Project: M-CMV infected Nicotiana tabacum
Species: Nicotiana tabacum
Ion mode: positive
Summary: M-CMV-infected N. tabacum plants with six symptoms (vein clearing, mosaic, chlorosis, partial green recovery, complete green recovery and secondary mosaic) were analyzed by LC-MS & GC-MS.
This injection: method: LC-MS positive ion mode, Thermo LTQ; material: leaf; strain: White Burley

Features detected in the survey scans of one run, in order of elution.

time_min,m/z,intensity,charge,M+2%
6.09,747.8,1.9e4,-,-
6.09,911.9,1.8e4,-,-
6.09,935.9,1.6e4,-,-
6.09,854.7,1.5e4,-,-
6.09,934.8,1.3e4,-,-
6.09,232.1,1.3e4,-,-
6.09,783.5,1.1e4,-,-
6.09,879.7,4.7e4,-,-
6.09,759.4,1.2e4,-,-
6.10,809.5,3.7e4,-,-
6.10,556.9,2.2e4,-,-
6.10,718.3,1.3e4,-,-
6.10,996.7,1.2e4,-,-
6.11,694.9,2.8e4,-,-
6.11,426.4,2.0e4,-,-
6.11,790.4,1.9e4,-,-
6.11,495.7,1.1e4,-,-
6.12,825.7,5.7e4,-,-
6.12,454.1,3.7e4,1,-
6.12,800.3,3.3e4,-,-
6.12,800.9,2.7e4,-,-
6.12,695.3,2.4e4,-,-
6.12,440.3,2.1e4,-,-
6.12,557.8,1.9e4,-,-
6.12,485.2,1.5e4,-,-
6.12,427.5,1.2e4,-,-
6.12,763.0,1.1e4,-,-
6.12,433.3,1.1e4,-,-
6.13,482.5,1.2e4,-,-
6.13,408.1,2.2e4,-,-
6.13,998.8,1.3e4,-,-
6.14,907.2,6.5e4,-,-
6.14,917.6,3.7e4,-,-
6.14,824.7,2.4e4,-,-
6.14,943.8,2.3e4,-,-
6.14,756.1,2.3e4,-,-
6.14,928.1,1.6e4,-,-
6.14,891.9,1.5e4,-,-
6.14,911.1,1.4e4,-,-
6.14,376.3,1.4e4,-,-
6.14,999.6,1.3e4,-,-
6.14,993.7,1.3e4,-,-
6.14,748.9,1.3e4,-,-
6.14,590.8,1.1e4,-,-
6.15,851.9,4.0e4,-,-
6.15,981.2,3.7e4,1,-
6.15,742.5,3.0e4,-,-
6.15,392.3,1.8e4,-,-
6.15,794.6,1.7e4,-,-
6.15,786.5,1.5e4,-,-
6.15,835.7,1.4e4,-,-
6.15,938.4,1.4e4,1,-
6.15,787.7,1.4e4,-,-
6.15,979.2,1.1e4,-,-
6.15,846.6,2.5e4,-,-
6.15,937.9,1.7e4,-,-
6.15,924.8,1.3e4,-,-
6.15,921.7,1.3e4,-,-
6.15,817.7,1.2e4,-,-
6.15,946.0,1.2e4,-,-
6.15,856.7,1.1e4,-,-
6.16,908.3,4.8e4,-,-
6.16,963.6,2.8e4,1,-
6.16,301.3,2.3e4,-,-
6.16,935.7,1.9e4,-,-
6.16,223.9,1.5e4,-,-
6.16,820.7,1.4e4,-,-
6.16,195.9,1.3e4,-,-
6.16,830.0,1.1e4,-,-
6.17,838.7,1.2e4,-,-
6.17,593.6,1.2e4,-,-
6.17,915.8,1.1e4,-,-
6.17,615.7,5.1e4,-,-
6.17,980.1,3.6e4,-,-
6.17,756.6,2.3e4,-,-
6.17,855.3,1.8e4,-,-
6.17,974.4,1.3e4,-,-
6.17,845.6,1.2e4,-,-
6.18,909.1,3.0e4,-,-
6.18,206.1,2.0e4,-,-
6.18,999.0,2.0e4,-,-
6.18,821.8,1.7e4,-,-
6.18,938.8,1.5e4,-,-
6.18,928.7,1.4e4,-,-
6.18,782.6,1.3e4,-,-
6.18,796.7,1.2e4,-,-
6.19,702.5,6.7e4,-,-
6.19,962.5,5.4e4,-,-
6.19,804.9,3.5e4,-,-
6.19,863.0,3.3e4,-,-
6.19,983.3,2.2e4,1,-
6.19,822.7,2.1e4,-,-
6.19,836.9,2.1e4,-,-
6.19,998.1,1.8e4,-,-
6.19,835.1,1.8e4,-,-
6.19,208.1,1.7e4,-,-
6.19,684.5,1.6e4,-,-
6.19,883.8,1.6e4,-,-
6.19,943.3,1.5e4,-,-
6.19,954.5,1.5e4,-,-
6.19,444.3,1.4e4,-,-
6.19,582.2,1.2e4,-,-
6.19,623.7,1.2e4,-,-
6.19,951.7,1.2e4,-,-
6.19,664.6,1.1e4,-,-
6.19,784.8,1.1e4,-,-
6.19,500.5,1.1e4,-,-
6.19,946.7,1.1e4,-,-
6.20,901.8,3.9e4,-,-
6.20,758.4,1.3e4,-,-
6.20,875.9,4.0e4,-,-
6.20,873.8,2.8e4,-,-
6.20,192.2,2.0e4,-,-
6.20,665.5,1.2e4,-,-
6.21,904.5,6.0e4,-,-
6.21,902.5,4.6e4,-,-
6.21,878.8,4.0e4,-,-
6.21,160.3,3.4e4,-,-
6.21,863.8,2.4e4,-,-
6.21,797.8,2.4e4,-,-
6.21,866.4,1.7e4,-,-
6.21,303.5,1.5e4,-,-
6.21,895.6,1.2e4,-,-
6.22,799.6,4.6e4,-,-
6.22,909.7,2.6e4,-,-
6.22,849.8,2.3e4,-,-
6.22,892.3,2.1e4,-,-
6.22,900.8,2.1e4,-,-
6.22,837.7,1.4e4,-,-
6.22,683.5,1.3e4,-,-
6.23,874.8,4.6e4,-,-
6.23,931.8,4.5e4,1,-
6.23,926.6,4.2e4,1,-
6.23,636.5,3.3e4,-,-
6.23,806.9,2.6e4,1,-
6.23,882.2,2.6e4,-,-
6.23,862.5,2.3e4,-,-
6.23,594.3,1.9e4,1,-
6.23,834.6,1.8e4,-,-
6.23,795.7,1.7e4,-,-
6.23,409.2,1.5e4,1,-
6.23,920.9,1.4e4,-,-
6.23,764.8,1.4e4,-,-
6.23,929.7,1.3e4,-,-
6.23,664.3,1.3e4,-,-
6.23,793.7,1.2e4,-,-
6.23,599.7,1.2e4,-,-
6.23,916.7,1.1e4,-,-
6.23,747.8,1.6e4,-,-
6.23,925.8,1.5e4,-,-
6.23,390.7,1.5e4,-,-
6.23,748.7,1.5e4,-,-
6.23,894.9,1.4e4,-,-
6.23,955.9,1.3e4,-,-
6.23,462.0,1.2e4,-,-
6.23,617.8,1.1e4,-,-
6.24,666.1,3.5e4,-,-
6.24,703.6,3.1e4,-,-
6.24,892.9,2.3e4,1,-
6.24,847.7,2.2e4,-,-
6.24,900.5,2.1e4,-,-
6.24,952.6,1.6e4,1,-
6.24,832.1,1.2e4,1,-
6.24,899.5,1.2e4,-,-
6.24,866.9,1.1e4,-,-
6.25,767.5,4.9e4,-,-
6.25,742.4,2.4e4,1,-
6.25,938.2,1.3e4,-,-
6.25,897.2,1.1e4,-,-
6.25,600.2,1.1e4,-,-
6.26,872.8,4.0e4,-,-
6.26,295.8,4.0e4,-,-
6.26,850.7,3.5e4,-,-
6.26,848.7,2.6e4,-,-
6.26,853.3,2.5e4,-,-
6.26,863.4,2.0e4,-,-
6.26,867.4,2.0e4,-,-
6.26,536.2,1.9e4,-,-
6.26,950.6,1.5e4,-,-
6.26,891.9,1.5e4,-,-
6.26,682.3,1.3e4,-,-
6.26,782.4,1.2e4,-,-
6.26,331.5,1.1e4,-,-
6.26,300.4,1.1e4,-,-
6.26,996.1,1.1e4,1,-
6.26,902.6,3.3e4,-,-
6.26,908.6,2.9e4,-,-
6.26,740.5,2.8e4,-,-
6.26,741.6,2.2e4,-,-
6.26,642.5,1.9e4,1,-
6.26,667.5,1.8e4,1,-
6.26,823.7,1.7e4,-,-
6.26,812.8,1.3e4,-,-
6.26,937.7,1.3e4,-,-
6.26,332.3,1.3e4,-,-
6.26,827.4,1.2e4,-,-
6.26,859.5,1.2e4,-,-
6.26,685.4,1.1e4,-,-
6.26,865.8,1.1e4,-,-
6.27,773.8,6.5e4,1,18
